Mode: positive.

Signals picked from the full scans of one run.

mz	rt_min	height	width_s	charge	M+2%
103.961	16.08	3.0e1	6	-	-
273.171	16.08	1.7e1	5	-	-
539.543	16.08	1.5e1	3	-	-
602.567	16.09	3.4e1	10	-	-
650.653	16.09	2.7e1	5	-	-
652.675	16.09	2.6e1	5	-	-
674.675	16.09	2.1e1	7	-	-
510.502	16.09	2.1e1	3	-	-
145.953	16.09	1.8e1	9	-	-
102.088	16.09	1.0e1	5	-	-
722.746	16.09	7.1e0	5	-	-
676.666	16.10	2.7e1	4	-	-
651.660	16.10	2.2e1	4	-	-
612.547	16.10	1.5e1	4	-	-
184.988	16.11	4.9e1	10	-	-
536.521	16.11	3.2e1	3	-	-
690.673	16.11	1.5e1	4	-	-
706.735	16.11	1.3e1	5	-	-
157.086	16.11	1.2e1	4	-	-
165.999	16.11	1.2e1	7	-	-
594.597	16.12	4.6e1	11	-	-
550.544	16.12	3.9e1	3	-	-
562.542	16.12	3.2e1	4	-	-
567.567	16.12	2.4e1	9	-	-
532.483	16.12	1.8e1	3	-	-
580.593	16.13	4.6e1	5	-	-
616.589	16.13	3.5e1	7	-	-
632.613	16.13	3.4e1	9	-	-
636.643	16.13	3.0e1	5	-	-
599.533	16.13	1.7e1	5	-	-
173.077	16.13	8.1e0	4	-	-
568.581	16.13	4.3e1	11	-	-
590.576	16.13	3.7e1	8	-	-
564.549	16.13	3.1e1	7	-	-
614.560	16.13	2.7e1	8	-	-
678.693	16.13	2.3e1	5	-	-
509.484	16.13	1.1e1	4	-	-
606.601	16.14	4.3e1	4	-	-
620.607	16.14	3.9e1	4	-	-
554.567	16.14	3.7e1	17	-	-
622.638	16.14	3.6e1	10	-	-
182.189	16.14	2.3e1	5	-	-
546.513	16.14	1.8e1	5	-	-
547.510	16.14	1.5e1	7	-	-
521.475	16.14	1.5e1	5	-	-
545.487	16.14	1.2e1	4	-	-
184.172	16.14	1.2e1	4	-	-
236.175	16.14	1.1e1	7	-	-
406.338	16.15	3.1e1	5	-	-
581.576	16.15	2.2e1	7	-	-
597.617	16.15	1.6e1	5	-	-
715.201	16.15	1.6e1	6	-	-
704.716	16.15	1.4e1	5	-	-
224.206	16.15	1.4e1	3	-	-
301.154	16.15	9.4e0	6	-	-
124.091	16.15	9.1e0	6	-	-
301.295	16.16	5.0e1	3	-	-
564.558	16.16	3.7e1	4	-	-
146.984	16.16	3.6e1	32	-	-
536.528	16.16	3.0e1	4	-	-
226.219	16.16	2.8e1	3	-	-
595.611	16.16	2.7e1	5	-	-
672.636	16.16	2.5e1	8	-	-
240.237	16.16	2.3e1	4	-	-
628.588	16.16	2.1e1	10	-	-
528.559	16.16	1.4e1	4	-	-
193.161	16.16	1.4e1	5	-	-
250.182	16.17	4.9e1	5	-	-
590.557	16.17	3.0e1	7	-	-
562.531	16.17	3.0e1	3	-	-
577.545	16.17	2.5e1	5	-	-
254.253	16.17	2.2e1	4	-	-
563.522	16.18	1.7e1	3	-	-
569.594	16.18	1.6e1	5	-	-
170.105	16.18	1.1e1	3	-	-
436.370	16.18	9.9e0	7	-	-
492.436	16.18	6.8e0	3	-	-
607.596	16.19	3.3e1	15	-	-
644.611	16.19	2.9e1	11	-	-
339.354	16.19	2.7e1	5	-	-
102.072	16.19	1.0e1	7	-	-
550.531	16.19	3.8e1	7	-	-
688.678	16.19	3.0e1	4	-	-
561.507	16.19	1.3e1	4	-	-
663.682	16.19	1.3e1	4	-	-
146.987	16.20	3.7e1	9	-	-
110.016	16.20	1.0e1	3	-	-
606.608	16.21	4.8e1	7	-	-
578.564	16.21	4.4e1	8	-	-
580.582	16.21	4.4e1	4	-	-
646.630	16.21	3.7e1	18	-	-
522.506	16.21	2.6e1	8	-	-
149.028	16.21	1.5e1	13	-	-
518.467	16.21	1.1e1	3	-	-
591.566	16.22	2.7e1	11	-	-
534.499	16.22	1.8e1	4	-	-
136.028	16.22	1.3e1	6	-	-
480.460	16.22	1.1e1	2	-	-
468.458	16.22	8.1e0	5	-	-
634.623	16.23	3.8e1	9	-	-
648.648	16.23	3.3e1	4	-	-
605.585	16.23	2.7e1	2	-	-
652.694	16.23	1.7e1	4	-	-
532.490	16.23	1.5e1	4	-	-
677.680	16.23	1.3e1	4	-	-
105.956	16.23	1.1e1	10	-	-
564.547	16.24	3.6e1	6	-	-
588.554	16.24	2.4e1	6	-	-
487.359	16.24	1.8e1	3	-	-
112.086	16.24	1.7e1	6	-	-
157.085	16.24	1.6e1	6	-	-
506.484	16.24	1.2e1	6	-	-
331.215	16.24	7.1e0	6	-	-
622.625	16.24	3.6e1	6	-	-
593.585	16.24	2.9e1	4	-	-
645.611	16.24	2.3e1	5	-	-
612.549	16.24	2.2e1	7	-	-
572.514	16.24	2.1e1	4	-	-
629.206	16.24	1.7e1	3	-	-
666.680	16.24	1.5e1	5	-	-
141.960	16.24	1.5e1	5	-	-
173.082	16.24	9.6e0	5	-	-
102.075	16.24	9.1e0	4	-	-
697.662	16.24	7.1e0	4	-	-
115.967	16.24	7.1e0	4	-	-
655.612	16.25	1.8e1	4	-	-
626.539	16.25	1.0e1	4	-	-
568.575	16.26	4.2e1	13	-	-
620.608	16.26	3.5e1	4	-	-
658.633	16.26	3.2e1	6	-	-
637.129	16.26	7.1e0	5	-	-
619.605	16.27	3.1e1	8	-	-
660.643	16.27	2.6e1	10	-	-
719.698	16.27	1.2e1	7	-	-
112.090	16.27	1.0e1	3	-	-
284.294	16.27	1.0e1	5	-	-
685.646	16.27	9.1e0	3	-	-
694.706	16.28	1.9e1	6	-	-
639.678	16.28	1.2e1	3	-	-
625.522	16.28	1.0e1	4	-	-
605.483	16.28	7.1e0	4	-	-
636.642	16.29	3.6e1	8	-	-
562.538	16.29	3.1e1	12	-	-
496.493	16.29	1.9e1	3	-	-
567.575	16.30	2.5e1	12	-	-
310.311	16.30	2.2e1	6	-	-
628.592	16.30	2.0e1	3	-	-
716.698	16.30	1.6e1	7	-	-
512.518	16.30	1.5e1	5	-	-
320.309	16.30	1.0e1	4	-	-
608.614	16.30	4.3e1	6	-	-
243.894	16.30	3.3e1	3	-	-
649.647	16.30	1.9e1	3	-	-
535.507	16.30	1.9e1	6	-	-
705.632	16.30	1.2e1	5	-	-
554.557	16.31	4.3e1	4	-	-
644.618	16.31	2.9e1	4	-	-
633.611	16.31	2.4e1	5	-	-
498.503	16.31	1.7e1	5	-	-
697.638	16.31	1.3e1	5	-	-
558.528	16.31	8.1e0	4	-	-
580.587	16.32	5.0e1	9	-	-
622.615	16.32	3.5e1	3	-	-
595.597	16.32	2.9e1	10	-	-
157.090	16.32	1.1e1	4	-	-
541.556	16.32	9.8e0	2	-	-
111.522	16.33	3.0e1	8	-	-
625.631	16.33	1.4e1	5	-	-
519.468	16.33	1.1e1	6	-	-
531.493	16.33	8.4e0	4	-	-
743.707	16.33	8.1e0	5	-	-
514.539	16.34	1.3e1	4	-	-
627.546	16.34	1.2e1	5	-	-
243.125	16.34	1.0e1	6	-	-
608.605	16.35	4.1e1	7	-	-
550.552	16.35	2.8e1	4	-	-
674.652	16.35	1.7e1	5	-	-
257.144	16.35	8.1e0	8	-	-
538.535	16.35	3.3e1	6	-	-
621.614	16.35	2.8e1	7	-	-
567.563	16.35	2.2e1	5	-	-
563.538	16.35	2.2e1	3	-	-
245.891	16.35	1.6e1	5	-	-
243.884	16.36	2.7e1	4	-	-
581.584	16.36	2.6e1	4	-	-
391.287	16.36	1.6e1	6	-	-
572.521	16.36	1.5e1	4	-	-
881.647	16.36	1.4e1	3	-	-
650.661	16.37	2.8e1	4	-	-
524.513	16.37	2.7e1	5	-	-
644.634	16.37	1.8e1	3	-	-
571.502	16.37	1.0e1	7	-	-
124.085	16.37	9.2e0	3	-	-
660.624	16.38	2.3e1	4	-	-
652.690	16.38	1.9e1	6	-	-
496.494	16.38	1.5e1	6	-	-
612.183	16.39	3.1e1	6	-	-
596.615	16.39	2.7e1	3	-	-
662.661	16.39	2.6e1	6	-	-
359.242	16.39	1.8e1	5	-	-
